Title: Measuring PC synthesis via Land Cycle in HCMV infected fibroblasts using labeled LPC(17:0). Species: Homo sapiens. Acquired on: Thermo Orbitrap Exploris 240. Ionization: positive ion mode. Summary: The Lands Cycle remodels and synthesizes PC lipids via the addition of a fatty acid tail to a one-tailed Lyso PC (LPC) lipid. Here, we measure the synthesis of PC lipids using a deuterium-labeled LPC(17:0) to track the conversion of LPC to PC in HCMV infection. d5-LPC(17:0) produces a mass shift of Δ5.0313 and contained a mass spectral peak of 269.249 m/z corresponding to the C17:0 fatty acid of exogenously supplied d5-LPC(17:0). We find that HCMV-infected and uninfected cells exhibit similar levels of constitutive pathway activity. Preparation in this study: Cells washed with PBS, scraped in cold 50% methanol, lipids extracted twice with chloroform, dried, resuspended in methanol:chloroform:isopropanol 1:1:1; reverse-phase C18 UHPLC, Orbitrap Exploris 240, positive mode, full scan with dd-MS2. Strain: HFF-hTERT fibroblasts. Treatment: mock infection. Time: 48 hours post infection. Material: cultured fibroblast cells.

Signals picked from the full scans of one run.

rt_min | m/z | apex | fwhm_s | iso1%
9.10 | 763.7457 | 6.3e4 | 3 | -
9.11 | 840.7291 | 2.0e5 | 4 | -
9.12 | 708.6292 | 1.2e5 | 6 | 63
9.12 | 879.7031 | 1.1e5 | 16 | -
9.12 | 720.6863 | 7.7e4 | 4 | -
9.12 | 607.5671 | 6.9e4 | 4 | -
9.15 | 662.6449 | 4.9e5 | 4 | 51
9.15 | 763.7664 | 1.6e5 | 5 | 55
9.15 | 834.6340 | 1.1e5 | 6 | 51
9.16 | 644.6341 | 3.7e5 | 4 | 51
9.16 | 812.6529 | 2.6e5 | 6 | 42
9.16 | 671.5606 | 1.4e5 | 8 | 51
9.16 | 750.6974 | 1.1e5 | 8 | 62
9.16 | 678.6039 | 6.7e4 | 4 | 50
9.17 | 666.6034 | 2.3e5 | 8 | 55
9.19 | 628.5874 | 4.6e5 | 4 | 38
9.19 | 649.5921 | 3.3e5 | 4 | 54
9.19 | 878.6997 | 1.9e5 | 16 | -
9.19 | 670.6334 | 7.4e4 | 4 | 43
9.21 | 633.5431 | 7.6e5 | 4 | 40
9.21 | 712.6817 | 6.9e5 | 5 | 41
9.21 | 684.6306 | 5.5e5 | 5 | 53
9.21 | 896.7102 | 4.9e5 | 18 | 55
9.21 | 921.7137 | 1.6e5 | 16 | -
9.21 | 768.7233 | 1.2e5 | 4 | 46
9.21 | 689.5847 | 1.1e5 | 4 | 64
9.22 | 288.9219 | 1.1e5 | 43 | -
9.23 | 631.6137 | 1.1e5 | 5 | 53
9.24 | 822.6743 | 8.8e4 | 17 | -
9.24 | 676.6607 | 8.3e4 | 5 | 47
9.25 | 906.2594 | 5.6e5 | 4 | 79
9.25 | 920.7103 | 2.1e5 | 18 | -
9.26 | 830.6635 | 5.7e5 | 6 | 54
9.26 | 852.6458 | 2.5e5 | 6 | 58
9.27 | 874.6258 | 1.2e5 | 5 | 58
9.27 | 638.6443 | 9.5e4 | 5 | 40
9.27 | 278.2454 | 8.4e4 | 25 | -
9.27 | 845.7367 | 6.5e4 | 8 | -
9.28 | 843.7314 | 3.3e5 | 13 | -
9.28 | 682.6711 | 8.2e4 | 5 | 46
9.28 | 946.7248 | 6.2e4 | 18 | -
9.29 | 878.6611 | 9.2e4 | 7 | 71
9.31 | 856.6785 | 2.3e5 | 6 | 52
9.32 | 413.2663 | 4.8e5 | 83 | -
9.33 | 777.7609 | 6.2e5 | 4 | 60
9.33 | 737.7496 | 5.9e5 | 4 | 48
9.33 | 676.6406 | 3.4e5 | 4 | 47
9.33 | 844.7342 | 2.3e5 | 11 | -
9.33 | 688.6006 | 2.2e5 | 3 | 31
9.33 | 614.6230 | 1.9e5 | 4 | 43
9.33 | 694.6818 | 1.6e5 | 4 | 51
9.33 | 776.7654 | 1.6e5 | 4 | -
9.33 | 740.6148 | 1.5e5 | 4 | 56
9.33 | 1322.2642 | 1.4e5 | 3 | 99
9.33 | 709.7183 | 1.4e5 | 4 | 70
9.33 | 723.7339 | 1.3e5 | 4 | 47
9.33 | 763.7465 | 9.2e4 | 4 | 76
9.33 | 694.6521 | 7.6e4 | 4 | -
9.33 | 795.7730 | 7.5e4 | 4 | -
9.33 | 796.7758 | 6.3e4 | 3 | -
9.34 | 780.5514 | 1.8e5 | 5 | -
9.34 | 697.6276 | 8.1e4 | 3 | -
9.34 | 716.6329 | 7.7e4 | 3 | -
9.34 | 710.6451 | 6.7e4 | 5 | -
9.35 | 382.1708 | 6.4e4 | 55 | -
9.36 | 679.4307 | 2.3e5 | 5 | 51
9.37 | 740.6764 | 7.9e5 | 7 | -
9.37 | 699.6458 | 2.8e5 | 3 | -
9.37 | 684.6135 | 1.9e5 | 52 | -
9.37 | 803.7775 | 1.3e5 | 3 | 59
9.37 | 702.6585 | 6.2e4 | 3 | -
9.38 | 712.6452 | 5.8e5 | 6 | 48
9.38 | 777.7830 | 4.7e5 | 3 | 67
9.38 | 481.4250 | 4.1e5 | 6 | 34
9.38 | 763.7664 | 8.2e4 | 3 | -
9.38 | 743.5415 | 8.0e4 | 3 | -
9.38 | 724.6407 | 6.4e4 | 3 | -
9.40 | 1300.1229 | 3.8e5 | 4 | 80
9.41 | 509.4561 | 4.2e5 | 5 | 36
9.41 | 691.5653 | 2.7e5 | 7 | -
9.41 | 1324.2140 | 1.0e5 | 3 | -
9.41 | 1023.7477 | 8.6e4 | 6 | -
9.41 | 874.6536 | 7.7e4 | 7 | -
9.42 | 686.6100 | 8.7e5 | 4 | 48
9.42 | 784.7194 | 5.9e5 | 5 | 41
9.42 | 741.6794 | 5.6e5 | 6 | 31
9.42 | 685.6157 | 2.8e5 | 5 | -
9.42 | 1316.1366 | 2.8e5 | 4 | 68
9.42 | 700.6266 | 2.4e5 | 4 | -
9.42 | 285.2788 | 2.0e5 | 3 | -
9.42 | 812.7521 | 2.0e5 | 5 | 58
9.42 | 854.6996 | 1.9e5 | 13 | -
9.42 | 713.5475 | 1.6e5 | 6 | -
9.42 | 787.6695 | 1.4e5 | 6 | -
9.42 | 783.7242 | 1.2e5 | 7 | -
9.42 | 1187.9964 | 1.1e5 | 5 | -
9.42 | 691.5277 | 1.0e5 | 6 | -
9.42 | 560.4789 | 9.9e4 | 9 | -
9.44 | 705.5163 | 5.9e5 | 5 | 27
9.44 | 783.5339 | 4.7e5 | 6 | 62
9.44 | 734.5690 | 4.2e5 | 3 | 47
9.44 | 1032.8800 | 2.7e5 | 4 | 55
9.44 | 1340.1155 | 2.5e5 | 4 | 95
9.44 | 1037.8355 | 2.2e5 | 6 | 73
9.44 | 1288.1028 | 2.1e5 | 3 | 87
9.44 | 851.5197 | 1.8e5 | 4 | -
9.44 | 1295.1690 | 1.6e5 | 3 | 87
9.44 | 746.5696 | 1.2e5 | 6 | -
9.44 | 757.6986 | 1.2e5 | 8 | -
9.44 | 800.5232 | 1.2e5 | 5 | -
9.44 | 765.6427 | 1.1e5 | 3 | -
9.44 | 299.0616 | 1.1e5 | 6 | -
9.44 | 885.7133 | 1.1e5 | 14 | -
9.44 | 1024.7497 | 1.0e5 | 4 | -
9.44 | 705.5819 | 7.5e4 | 6 | -
9.45 | 709.5291 | 4.7e5 | 4 | 52
9.45 | 724.6804 | 3.6e5 | 5 | 55
9.45 | 732.5328 | 3.0e5 | 5 | -
9.45 | 769.7078 | 2.5e5 | 6 | -
9.45 | 728.6600 | 2.4e5 | 4 | -
9.45 | 922.7251 | 2.2e5 | 20 | -
9.45 | 880.7144 | 1.7e5 | 14 | -
9.45 | 846.6952 | 1.4e5 | 10 | -
9.45 | 274.2740 | 1.3e5 | 9 | -
9.45 | 856.7156 | 1.3e5 | 18 | -
9.45 | 601.5221 | 1.2e5 | 7 | -
9.45 | 773.5040 | 1.1e5 | 6 | -
9.45 | 1047.7831 | 1.0e5 | 7 | -
9.45 | 913.4915 | 7.8e4 | 6 | -
9.45 | 212.2009 | 6.3e4 | 12 | -
9.46 | 846.2921 | 5.9e5 | 4 | 69
9.46 | 656.6187 | 4.8e5 | 4 | 50
9.46 | 830.6996 | 3.5e5 | 10 | 54
9.46 | 777.5156 | 3.1e5 | 6 | 57
9.46 | 804.6842 | 1.7e5 | 9 | -
9.46 | 845.5031 | 1.7e5 | 6 | -
9.46 | 366.3735 | 1.6e5 | 5 | -
9.46 | 730.7099 | 1.5e5 | 5 | -
9.46 | 692.5690 | 1.2e5 | 6 | -
9.46 | 498.3995 | 1.0e5 | 7 | -
9.46 | 630.4789 | 1.0e5 | 9 | -
9.46 | 841.4927 | 8.2e4 | 4 | -
9.47 | 874.7163 | 1.3e5 | 14 | -
9.48 | 634.6494 | 3.6e5 | 5 | 45
9.48 | 923.7295 | 1.5e5 | 10 | -
9.48 | 814.6672 | 1.2e5 | 6 | 49
9.49 | 652.6600 | 7.5e5 | 4 | 52
9.49 | 753.7801 | 1.7e5 | 3 | 48
9.49 | 696.6864 | 1.3e5 | 4 | 56
9.49 | 661.6167 | 6.7e4 | 8 | -
9.50 | 872.7101 | 7.8e5 | 14 | 57
9.50 | 674.6433 | 1.9e5 | 3 | 40
9.50 | 735.7697 | 8.8e4 | 4 | -
9.50 | 884.7097 | 8.2e4 | 6 | -
9.50 | 668.6187 | 7.9e4 | 6 | -
9.50 | 759.5730 | 7.6e4 | 8 | -
9.50 | 813.5450 | 7.1e4 | 30 | -
9.50 | 921.7124 | 7.1e4 | 13 | -
9.50 | 836.6492 | 6.9e4 | 3 | -
9.53 | 660.6653 | 9.4e4 | 4 | -
9.54 | 678.6765 | 1.5e5 | 4 | 52
9.55 | 840.6836 | 7.9e4 | 7 | 55
9.55 | 696.6143 | 7.7e4 | 8 | 53
9.55 | 765.7812 | 7.4e4 | 5 | 69
9.56 | 980.2782 | 3.6e5 | 4 | 95
9.56 | 664.6604 | 2.2e5 | 5 | 44
9.56 | 646.6500 | 1.8e5 | 4 | 47
9.57 | 686.6423 | 1.4e5 | 4 | 45
9.58 | 898.7259 | 7.5e5 | 16 | 57
9.58 | 694.6348 | 8.8e4 | 6 | 50
9.63 | 509.4564 | 9.6e4 | 6 | -
9.64 | 703.5853 | 3.5e5 | 6 | 49
9.66 | 768.7079 | 2.5e5 | 6 | 57
9.66 | 740.7130 | 1.9e5 | 4 | 51
9.67 | 661.5743 | 1.4e5 | 4 | 34
9.67 | 621.5818 | 1.3e5 | 4 | 53
9.67 | 656.6184 | 8.6e4 | 4 | 51
9.69 | 858.6937 | 7.9e4 | 4 | 47
9.69 | 814.6885 | 6.2e4 | 26 | -
9.76 | 924.7408 | 1.0e5 | 26 | -
9.78 | 678.6762 | 3.3e5 | 4 | 54
9.78 | 660.6654 | 2.4e5 | 4 | 50
9.78 | 700.6581 | 1.6e5 | 4 | 53
9.78 | 779.7967 | 1.2e5 | 5 | 55
9.81 | 920.3115 | 2.2e5 | 3 | 90
9.81 | 636.6654 | 7.3e4 | 4 | 45
9.87 | 660.6142 | 1.0e5 | 63 | -
9.88 | 768.7074 | 5.6e5 | 4 | 54
9.88 | 1055.2975 | 3.8e5 | 4 | 95
9.88 | 740.6765 | 3.6e5 | 5 | 47
9.88 | 1054.2969 | 3.5e5 | 4 | -
9.88 | 509.4564 | 2.0e5 | 5 | 36
9.88 | 537.4877 | 1.0e5 | 5 | 42
9.88 | 967.8204 | 9.3e4 | 8 | -
9.88 | 725.6408 | 7.6e4 | 5 | -
9.88 | 719.5588 | 7.1e4 | 5 | 52
9.88 | 750.5592 | 6.9e4 | 13 | -
9.88 | 369.3361 | 6.6e4 | 4 | -
9.89 | 754.7285 | 7.9e5 | 4 | 51
9.89 | 675.5899 | 7.7e5 | 4 | 47
